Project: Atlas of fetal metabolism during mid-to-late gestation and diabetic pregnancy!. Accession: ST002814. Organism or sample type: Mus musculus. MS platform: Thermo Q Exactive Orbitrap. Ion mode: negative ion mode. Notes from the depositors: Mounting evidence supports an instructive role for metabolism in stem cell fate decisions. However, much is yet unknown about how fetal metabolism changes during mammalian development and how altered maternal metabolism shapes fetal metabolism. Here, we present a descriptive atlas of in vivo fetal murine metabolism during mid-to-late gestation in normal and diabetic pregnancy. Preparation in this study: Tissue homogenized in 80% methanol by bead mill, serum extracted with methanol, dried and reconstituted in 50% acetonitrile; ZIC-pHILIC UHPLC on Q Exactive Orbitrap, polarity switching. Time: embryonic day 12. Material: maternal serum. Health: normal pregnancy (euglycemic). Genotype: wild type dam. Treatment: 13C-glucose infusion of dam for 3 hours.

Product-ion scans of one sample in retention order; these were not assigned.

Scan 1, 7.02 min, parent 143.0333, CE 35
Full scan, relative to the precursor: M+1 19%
peaks = [(71.0123,999),(115.0020,670),(101.0591,445),(87.0072,424),(83.0485,270),(102.0544,219),(56.9944,132),(59.0122,114),(116.0052,90),(71.0484,66),(74.0231,61),(124.0140,59),(54.9128,48)]

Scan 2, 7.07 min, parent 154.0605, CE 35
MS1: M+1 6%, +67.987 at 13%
peaks = [(154.0606,999),(93.0442,385),(137.0339,369),(110.0707,135),(108.0551,69),(72.0075,59),(136.0501,53),(81.0441,52),(109.0391,35),(67.0285,30),(80.0365,28),(94.9236,19),(118.0395,16),(96.9678,16)]

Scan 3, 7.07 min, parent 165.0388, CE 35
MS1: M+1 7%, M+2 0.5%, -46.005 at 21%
peaks = [(75.0071,999),(165.0388,654),(129.0176,239),(79.9557,145),(121.0278,138),(72.9915,81),(87.0072,62),(59.0123,54),(85.0280,47),(71.0123,42)]

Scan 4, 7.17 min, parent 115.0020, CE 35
peaks = [(71.0123,999),(87.0347,612),(86.0312,405),(58.0364,128),(115.0021,99),(86.0266,92),(59.0398,84),(88.0379,70),(97.0188,52),(71.0486,50),(68.9942,43),(98.0226,40),(72.0156,38),(56.0208,38)]

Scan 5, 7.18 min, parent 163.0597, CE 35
peaks = [(71.0123,999),(73.0190,711),(86.0312,679),(115.0295,623),(87.0346,508),(72.0156,392),(97.0189,384),(74.0223,224),(96.0152,189),(114.0261,180),(59.0123,148),(103.0016,146),(85.0278,141),(98.0220,138)]

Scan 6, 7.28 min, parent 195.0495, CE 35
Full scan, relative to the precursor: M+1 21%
peaks = [(75.0072,999),(195.0495,728),(177.0388,235),(129.0176,211),(89.0229,153),(71.0122,104),(87.0071,101),(59.0123,93),(85.0281,56),(72.9915,54),(99.0072,48),(159.0284,45),(141.0177,36),(111.0072,33)]

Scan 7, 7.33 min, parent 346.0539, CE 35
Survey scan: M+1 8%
peaks = [(78.9574,999),(96.9679,353),(134.0455,149),(150.9785,54),(346.0540,37)]

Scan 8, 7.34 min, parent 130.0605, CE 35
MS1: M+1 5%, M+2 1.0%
peaks = [(89.0420,999),(85.0279,786),(88.0388,686),(71.0122,337),(113.0228,314),(73.0278,268),(87.0435,229),(86.0311,123),(101.0226,113),(57.0331,96),(75.0071,88),(114.0179,77),(114.0260,72),(90.0431,66)]

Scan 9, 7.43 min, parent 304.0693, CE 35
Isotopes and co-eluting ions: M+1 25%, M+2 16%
peaks = [(124.0056,999),(79.9557,70)]

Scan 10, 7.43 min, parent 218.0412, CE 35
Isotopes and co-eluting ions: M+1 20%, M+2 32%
peaks = [(96.7070,999),(153.1015,830),(123.6937,822),(110.0741,788),(162.2951,781),(82.3124,701),(85.9069,662)]

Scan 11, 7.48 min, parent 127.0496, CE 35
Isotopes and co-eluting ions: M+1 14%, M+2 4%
peaks = [(88.0387,999),(58.9923,67),(68.9941,55)]

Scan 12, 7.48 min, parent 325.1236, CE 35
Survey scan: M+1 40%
peaks = [(145.0601,999),(127.0496,183),(128.0336,72),(125.0339,34)]

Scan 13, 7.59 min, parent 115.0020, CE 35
peaks = [(87.0347,999),(71.0122,972),(86.0312,653),(58.0365,255),(71.0485,195),(86.0265,151),(59.0398,128),(97.0189,127),(88.0381,93),(68.9941,89),(115.0016,72),(59.0121,70),(85.0232,68),(85.0280,65)]

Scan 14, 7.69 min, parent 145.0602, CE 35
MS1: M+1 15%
peaks = [(145.0601,999),(127.0496,737),(128.0335,384),(109.0389,225),(84.0438,200),(101.0704,130),(125.0340,112),(128.0529,88),(74.0231,82),(72.0074,80),(107.0233,52),(86.0229,51),(85.0473,47),(129.0368,46)]

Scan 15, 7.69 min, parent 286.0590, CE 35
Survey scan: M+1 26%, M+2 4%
peaks = [(166.0163,999),(80.9635,83),(79.9556,62),(124.0057,50),(136.0057,33)]

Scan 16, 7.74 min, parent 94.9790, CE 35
peaks = [(76.9684,999),(94.9789,522)]

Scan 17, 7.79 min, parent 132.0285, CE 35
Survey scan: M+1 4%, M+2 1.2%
peaks = [(88.0388,999),(132.0285,397),(114.0181,49),(86.0232,36)]

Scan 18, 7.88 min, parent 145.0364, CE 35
peaks = [(102.0543,999),(128.0336,570),(103.0577,101),(129.0370,78),(87.0070,43),(85.0278,38)]

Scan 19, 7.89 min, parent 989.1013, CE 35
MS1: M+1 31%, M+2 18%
peaks = [(697.0117,999),(653.0220,325),(291.0822,137),(159.1123,69),(611.0125,63),(273.0720,57),(635.0121,44),(88.0388,36),(157.0963,33),(651.0079,32),(555.9700,31),(639.0060,30)]

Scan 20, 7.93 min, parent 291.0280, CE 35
peaks = [(159.1123,999),(88.0388,723),(157.0966,678),(201.0865,290),(273.0718,262),(215.0658,217),(187.0709,190),(171.0759,131),(185.0916,130),(143.0808,124),(75.0072,122),(132.0284,115),(86.0231,112),(114.0542,111)]

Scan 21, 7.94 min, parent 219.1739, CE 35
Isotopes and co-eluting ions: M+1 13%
peaks = [(219.1742,999),(219.2581,14),(219.1385,13),(219.0992,8),(219.2201,7),(219.0759,6)]

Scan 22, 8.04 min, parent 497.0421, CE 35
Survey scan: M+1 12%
peaks = [(157.0965,999),(143.0808,154),(86.0231,79),(365.0730,74),(155.0810,58),(114.0544,44),(74.0231,37),(407.0473,33),(158.1005,32),(337.9894,31),(201.0867,31)]

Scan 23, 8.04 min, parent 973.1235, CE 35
peaks = [(681.0342,999),(291.0824,169),(637.0454,163),(273.0714,71),(159.1125,69),(313.0517,60),(635.0286,50),(88.0387,40),(201.0864,37),(595.0381,34)]

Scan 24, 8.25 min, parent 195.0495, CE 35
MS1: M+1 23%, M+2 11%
peaks = [(80.9635,999),(75.0072,812),(195.0496,657),(103.0019,389),(105.0087,364),(129.0176,301),(177.0391,175),(89.0230,142),(59.0122,116),(87.0071,115),(99.0070,110),(104.0052,101),(89.0137,94),(72.9914,90)]

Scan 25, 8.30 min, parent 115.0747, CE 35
peaks = [(71.0123,999),(115.0748,648),(59.0123,237),(74.0231,185),(71.0486,151),(68.9940,97),(81.9315,47),(70.0558,42),(87.0541,41)]

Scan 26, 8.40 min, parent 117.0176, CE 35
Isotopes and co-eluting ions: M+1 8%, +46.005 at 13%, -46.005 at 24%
peaks = [(73.0279,999),(60.9915,203),(117.0177,100),(72.9681,66),(71.0122,48),(99.0070,34),(59.0122,32)]

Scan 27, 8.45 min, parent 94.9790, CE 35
peaks = [(76.9684,999),(94.9789,519)]

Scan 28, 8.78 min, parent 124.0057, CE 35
peaks = [(124.0055,999),(79.9557,428),(94.0282,181),(96.0436,159),(103.0313,107)]

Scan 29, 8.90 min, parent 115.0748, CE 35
peaks = [(71.0123,999),(115.0748,668),(71.0486,154),(68.9940,70),(59.0124,67),(52.9193,52),(84.8794,51)]

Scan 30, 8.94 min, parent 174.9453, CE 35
peaks = [(78.9574,999),(158.9236,276)]

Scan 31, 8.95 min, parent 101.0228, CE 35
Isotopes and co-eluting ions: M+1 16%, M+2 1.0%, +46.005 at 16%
peaks = [(56.9943,999),(60.9915,518),(101.0226,517),(73.0278,142),(57.0329,74)]

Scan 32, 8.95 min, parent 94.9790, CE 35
peaks = [(76.9684,999),(94.9789,523)]

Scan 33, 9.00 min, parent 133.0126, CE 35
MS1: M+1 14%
peaks = [(115.0020,999),(71.0122,439),(133.0125,403),(116.0054,99),(72.9914,90),(89.0228,62)]

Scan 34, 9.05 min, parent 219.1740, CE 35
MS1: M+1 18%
peaks = [(219.1741,999),(219.0923,11),(219.2679,8)]

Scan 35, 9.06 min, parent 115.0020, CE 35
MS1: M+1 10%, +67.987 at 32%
peaks = [(71.0122,999),(71.0486,112),(115.0020,96),(68.9943,51),(72.0155,39)]

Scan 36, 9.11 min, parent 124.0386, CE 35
peaks = [(91.2425,999),(78.9574,431),(69.0327,300),(109.8524,298),(60.3233,260)]

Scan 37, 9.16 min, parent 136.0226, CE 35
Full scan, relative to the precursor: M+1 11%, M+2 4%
peaks = [(118.0120,999),(136.0225,407),(74.0223,237),(73.0189,226),(78.9574,115),(119.0153,60),(74.9982,51),(73.9949,44),(91.0295,38),(92.0328,35)]

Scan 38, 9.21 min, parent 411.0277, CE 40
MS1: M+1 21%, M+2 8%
peaks = [(267.0460,999),(313.0517,850),(241.0667,489),(295.0407,432),(285.0565,276),(269.0626,116),(227.0506,92),(215.0511,90),(214.0562,69),(172.0090,59),(251.0508,59),(243.0831,51),(255.0466,47),(198.0248,46)]

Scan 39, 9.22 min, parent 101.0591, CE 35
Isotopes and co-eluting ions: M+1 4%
peaks = [(101.0591,999),(56.9943,760),(60.9916,367),(99.0412,33)]

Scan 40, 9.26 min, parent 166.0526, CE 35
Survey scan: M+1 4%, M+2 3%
peaks = [(166.0527,999),(79.9557,340),(68.9942,186),(80.9637,27),(122.0311,19)]

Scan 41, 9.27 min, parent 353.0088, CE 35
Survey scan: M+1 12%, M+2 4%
peaks = [(265.0298,999),(309.0195,279),(236.9014,167),(237.0345,148),(263.0005,84),(211.9678,61),(183.9714,48),(353.0083,34)]

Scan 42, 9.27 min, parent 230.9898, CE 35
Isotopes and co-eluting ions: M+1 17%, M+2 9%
peaks = [(133.0125,999),(115.0020,369),(107.0485,128),(151.0383,70),(71.0123,55),(187.0059,49)]

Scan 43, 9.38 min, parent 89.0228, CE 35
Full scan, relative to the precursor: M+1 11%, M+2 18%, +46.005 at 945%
peaks = [(89.0229,999),(73.0100,29),(71.0124,26),(60.9914,18),(73.9163,16)]

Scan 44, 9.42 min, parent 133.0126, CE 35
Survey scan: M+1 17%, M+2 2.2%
peaks = [(115.0020,999),(71.0122,415),(133.0125,380),(116.0055,109),(72.9915,90),(89.0227,60),(72.0156,30)]

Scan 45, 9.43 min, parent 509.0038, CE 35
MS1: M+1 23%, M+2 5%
peaks = [(313.0515,999),(295.0409,146),(267.0462,105),(309.0186,31)]

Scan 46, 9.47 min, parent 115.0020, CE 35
peaks = [(71.0123,999),(71.0484,164),(115.0020,107),(68.9941,97),(68.0271,48),(59.0124,46),(65.0804,35)]

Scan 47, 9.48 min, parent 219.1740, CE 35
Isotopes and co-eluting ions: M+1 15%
peaks = [(219.1742,999),(219.0892,12),(219.2693,9),(219.1318,8),(219.1361,7),(219.2198,6)]

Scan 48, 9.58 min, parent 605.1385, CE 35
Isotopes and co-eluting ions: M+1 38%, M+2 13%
peaks = [(313.0515,999),(267.0461,376),(295.0409,318),(225.0845,119),(241.0667,96),(285.0567,90),(269.0645,39),(154.0469,37)]

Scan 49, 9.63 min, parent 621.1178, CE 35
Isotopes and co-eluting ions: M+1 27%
peaks = [(329.0289,999),(311.0184,727),(301.0340,570),(283.0234,136),(214.0019,117),(285.0393,58),(267.0284,47)]

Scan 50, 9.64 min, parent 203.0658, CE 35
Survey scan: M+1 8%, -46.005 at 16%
peaks = [(115.0860,999),(159.0758,483),(88.0388,138),(203.0658,124),(185.0553,90),(141.0651,88),(159.1123,71),(114.0544,35)]

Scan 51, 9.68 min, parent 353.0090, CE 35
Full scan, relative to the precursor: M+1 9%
peaks = [(265.0297,999),(309.0194,295),(237.0347,139),(211.9670,66),(262.9999,47),(183.9714,41),(353.0094,35)]

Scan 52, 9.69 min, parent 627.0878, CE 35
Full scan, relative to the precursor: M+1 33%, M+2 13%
peaks = [(291.0821,999),(309.0194,914),(159.1122,720),(273.0716,583),(265.0297,547),(88.0387,293),(247.0923,254),(201.0864,253),(157.0966,252),(367.9961,157),(353.0094,140),(203.1022,139),(215.0660,105),(185.0915,101)]

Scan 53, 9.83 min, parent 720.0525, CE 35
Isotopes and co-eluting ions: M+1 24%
peaks = [(401.9839,999),(427.9632,653),(355.9793,317),(332.9632,268),(373.9517,216),(383.9739,184),(314.9527,140),(304.9324,88),(375.9673,86),(359.9752,71),(345.9592,52),(414.9552,44),(205.9000,41),(371.9735,32)]

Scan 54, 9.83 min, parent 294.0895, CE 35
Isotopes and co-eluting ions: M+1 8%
peaks = [(160.1162,999),(88.0388,823),(158.1005,618),(276.0793,524),(294.0897,494),(159.1125,412),(89.0420,391),(162.1208,283),(90.0430,255),(204.0930,240),(157.0967,238),(202.0898,234),(218.0736,225),(161.1173,216)]

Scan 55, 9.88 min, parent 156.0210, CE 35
peaks = [(156.0214,999),(113.0703,458),(113.0588,217),(98.0471,183),(94.8835,158),(70.0280,157)]

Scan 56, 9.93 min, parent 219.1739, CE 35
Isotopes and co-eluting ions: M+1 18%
peaks = [(219.1741,999),(219.0936,12),(219.1395,12),(219.2672,10),(219.2187,9)]

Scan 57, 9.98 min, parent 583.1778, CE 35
peaks = [(291.0822,999),(159.1122,727),(273.0717,550),(88.0388,277),(201.0865,272),(157.0966,267),(247.0922,160),(203.1021,137),(215.0658,103),(187.0709,98),(185.0915,83),(132.0286,55),(229.0813,51),(75.0071,50)]

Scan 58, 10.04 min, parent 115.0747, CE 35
peaks = [(71.0123,999),(115.0748,670),(71.0487,229),(68.9941,174),(98.0235,88)]

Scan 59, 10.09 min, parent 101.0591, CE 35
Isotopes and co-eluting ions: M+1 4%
peaks = [(101.0591,999),(56.9943,836),(60.9915,486),(99.0409,35)]

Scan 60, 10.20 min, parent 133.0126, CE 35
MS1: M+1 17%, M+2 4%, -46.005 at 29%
peaks = [(115.0020,999),(71.0122,575),(133.0129,340),(116.0054,180),(89.0230,78),(77.9056,53)]

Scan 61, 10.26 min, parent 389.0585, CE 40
peaks = [(96.9584,999),(159.1123,110),(157.0966,60),(88.0388,56),(291.0823,56),(273.0719,42),(201.0864,38)]

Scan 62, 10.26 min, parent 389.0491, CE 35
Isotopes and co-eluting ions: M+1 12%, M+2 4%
peaks = [(96.9584,999),(291.0822,133),(159.1122,112),(273.0717,83),(88.0388,44),(201.0865,39),(157.0967,39)]

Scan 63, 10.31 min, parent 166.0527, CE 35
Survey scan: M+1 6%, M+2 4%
peaks = [(166.0527,999),(79.9557,364),(78.9574,208),(68.9942,161),(80.9635,30),(122.9661,17),(122.0313,14)]

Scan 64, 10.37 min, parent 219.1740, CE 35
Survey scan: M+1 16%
peaks = [(219.1741,999),(96.9584,128),(98.9542,84),(98.9625,13)]

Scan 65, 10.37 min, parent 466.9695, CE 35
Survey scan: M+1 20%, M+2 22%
peaks = [(174.9359,999),(369.0030,931),(251.0137,660),(96.9585,342),(450.1909,184),(156.9606,174),(209.0026,171),(255.3180,165),(113.1316,161),(281.0240,149),(56.0302,133),(95.9108,124)]

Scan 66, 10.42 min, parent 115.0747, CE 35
peaks = [(71.0123,999),(115.0747,679),(71.0488,172),(68.9943,117)]

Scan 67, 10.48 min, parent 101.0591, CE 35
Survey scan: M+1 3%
peaks = [(101.0591,999),(56.9943,763),(60.9916,448),(99.0413,36),(73.0277,35),(71.0122,23)]

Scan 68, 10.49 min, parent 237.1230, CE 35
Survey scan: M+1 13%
peaks = [(237.1232,999),(156.9253,277),(193.1331,131),(166.0522,112),(138.9691,96),(156.9347,43),(94.9796,25),(78.0168,21),(137.0341,21)]

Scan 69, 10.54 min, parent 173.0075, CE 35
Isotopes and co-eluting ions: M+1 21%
peaks = [(85.0278,999),(129.0176,130),(111.0071,84),(86.0312,71)]

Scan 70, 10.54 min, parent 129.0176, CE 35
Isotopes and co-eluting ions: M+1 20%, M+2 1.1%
peaks = [(85.0279,999),(68.9942,268),(58.9924,266),(86.0312,98),(129.0170,74)]

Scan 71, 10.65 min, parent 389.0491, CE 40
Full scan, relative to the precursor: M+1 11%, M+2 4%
peaks = [(96.9584,999),(159.1121,36)]

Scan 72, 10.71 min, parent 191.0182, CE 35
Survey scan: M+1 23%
peaks = [(111.0071,999),(87.0071,482),(85.0279,317),(112.0105,106),(191.0181,66),(129.0176,65),(57.0331,38),(88.0105,32)]

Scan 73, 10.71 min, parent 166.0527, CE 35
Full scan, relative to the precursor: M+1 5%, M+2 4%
peaks = [(166.0527,999),(79.9557,368),(68.9942,171),(80.9636,30),(122.9661,22),(122.0310,12),(140.9766,11)]

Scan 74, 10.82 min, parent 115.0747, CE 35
peaks = [(71.0122,999),(115.0749,642),(71.0487,153),(68.9943,117),(87.0547,95),(59.0122,63),(57.0161,43)]

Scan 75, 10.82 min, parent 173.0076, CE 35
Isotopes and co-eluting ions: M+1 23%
peaks = [(157.0126,999),(113.0137,508),(78.9575,428),(87.0438,286),(69.0330,245),(113.0227,242),(112.0105,228),(86.0312,143),(131.0332,129),(87.0348,103),(114.0170,82),(85.0277,56),(68.9897,40)]

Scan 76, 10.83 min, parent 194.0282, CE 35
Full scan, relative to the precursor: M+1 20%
peaks = [(114.0172,999),(113.0139,481),(89.0139,299),(87.0346,240),(88.0105,209),(88.0380,186),(90.0173,143),(194.0279,95),(132.0274,55),(112.0104,53),(59.0398,52),(86.0313,52),(115.0206,48),(87.0071,35)]

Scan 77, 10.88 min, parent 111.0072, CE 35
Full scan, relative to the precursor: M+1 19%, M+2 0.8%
peaks = [(111.0071,999),(67.0173,279),(83.0122,49),(66.0925,23)]

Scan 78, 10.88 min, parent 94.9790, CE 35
peaks = [(76.9684,999),(94.9790,606)]

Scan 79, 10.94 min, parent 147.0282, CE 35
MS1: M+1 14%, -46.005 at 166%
peaks = [(147.0278,999),(87.0071,825),(85.0277,649)]

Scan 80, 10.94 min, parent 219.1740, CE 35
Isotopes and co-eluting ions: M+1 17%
peaks = [(219.1742,999),(219.2096,14),(219.2585,12),(219.0791,8)]

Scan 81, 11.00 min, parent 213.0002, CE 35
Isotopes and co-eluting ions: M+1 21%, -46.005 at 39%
peaks = [(87.0071,999),(126.9997,259),(86.9683,254),(150.9997,106)]

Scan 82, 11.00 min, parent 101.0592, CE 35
peaks = [(56.9943,999),(101.0591,743),(60.9916,467),(99.0409,56)]

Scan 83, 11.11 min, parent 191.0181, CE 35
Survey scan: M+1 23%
peaks = [(111.0071,999),(85.0279,356),(87.0071,313),(117.0177,122),(112.0105,99),(173.0075,84),(154.9971,84),(129.0176,82),(191.0179,75),(72.9915,66),(73.0279,52)]

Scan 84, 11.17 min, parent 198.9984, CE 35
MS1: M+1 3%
peaks = [(128.9952,999),(68.9942,286),(58.9923,207),(146.9859,122),(78.9577,40)]

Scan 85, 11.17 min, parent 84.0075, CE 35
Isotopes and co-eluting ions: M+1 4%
peaks = [(84.0079,999),(60.4880,983),(82.3266,910),(77.2725,906),(69.0827,844),(66.5743,761)]

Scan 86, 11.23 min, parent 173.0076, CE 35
peaks = [(154.9461,999),(111.0071,443),(154.9586,341),(155.9457,88),(85.0281,62),(76.9686,45),(112.0106,42),(154.9979,39)]

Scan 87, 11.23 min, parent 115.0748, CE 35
peaks = [(71.0122,999),(115.0748,568),(71.0486,145),(68.9941,88),(59.0123,78),(75.0731,50),(50.0787,42)]

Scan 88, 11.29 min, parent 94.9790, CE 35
peaks = [(76.9684,999),(94.9789,629)]

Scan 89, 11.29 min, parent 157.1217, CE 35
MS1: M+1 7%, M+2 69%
peaks = [(157.1218,999),(113.0593,86),(117.9022,29),(62.8840,29)]

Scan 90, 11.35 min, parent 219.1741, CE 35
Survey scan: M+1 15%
peaks = [(219.1741,999),(78.9575,8)]

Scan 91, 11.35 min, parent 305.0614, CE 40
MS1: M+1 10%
peaks = [(159.1122,999),(132.0285,871),(100.0386,866),(172.0241,697),(88.0388,302),(131.0808,156)]
